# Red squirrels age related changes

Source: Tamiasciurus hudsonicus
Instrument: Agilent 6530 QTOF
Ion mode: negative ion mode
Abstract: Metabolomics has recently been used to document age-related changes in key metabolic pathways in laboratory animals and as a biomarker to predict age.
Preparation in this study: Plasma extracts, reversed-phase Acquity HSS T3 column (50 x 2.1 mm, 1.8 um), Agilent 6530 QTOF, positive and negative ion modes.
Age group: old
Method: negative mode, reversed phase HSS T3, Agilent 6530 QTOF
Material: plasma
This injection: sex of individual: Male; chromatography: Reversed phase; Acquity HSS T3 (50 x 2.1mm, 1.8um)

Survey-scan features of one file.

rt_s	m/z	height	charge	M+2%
1348	832.511	2.9e3	1	-
1348	626.306	2.2e3	1	-
1348	703.343	1.6e3	-	-
1348	536.252	1.6e3	-	-
1348	633.489	1.6e3	-	-
1348	664.383	5.8e3	-	-
1348	297.243	5.0e3	-	-
1348	339.214	4.8e3	-	-
1348	792.576	2.5e3	1	-
1348	692.300	1.7e3	-	-
1348	163.898	1.7e3	-	-
1348	119.908	1.5e3	-	-
1349	666.393	5.6e3	-	-
1349	608.350	4.1e3	1	-
1349	698.418	3.9e3	1	-
1349	686.387	2.5e3	1	79
1349	134.890	2.1e3	-	-
1349	852.484	1.8e3	-	-
1349	354.151	1.5e3	-	-
1349	668.392	1.5e3	-	-
1349	828.482	1.5e3	-	-
1349	656.375	1.5e3	-	-
1349	303.231	1.4e3	-	-
1349	717.566	7.6e3	1	-
1349	748.549	5.9e3	1	-
1349	796.463	2.8e3	1	-
1349	788.438	2.6e3	1	-
1349	520.273	2.0e3	-	-
1349	870.511	1.9e3	-	-
1349	368.256	1.7e3	-	-
1349	840.471	1.7e3	-	-
1349	812.463	1.7e3	-	-
1349	700.397	1.4e3	-	-
1349	607.357	1.4e3	-	-
1349	806.473	1.3e3	-	-
1350	538.335	8.0e3	1	-
1350	477.391	7.3e3	-	-
1350	582.358	6.6e3	-	-
1350	680.381	6.5e3	1	-
1350	559.476	6.3e3	1	22
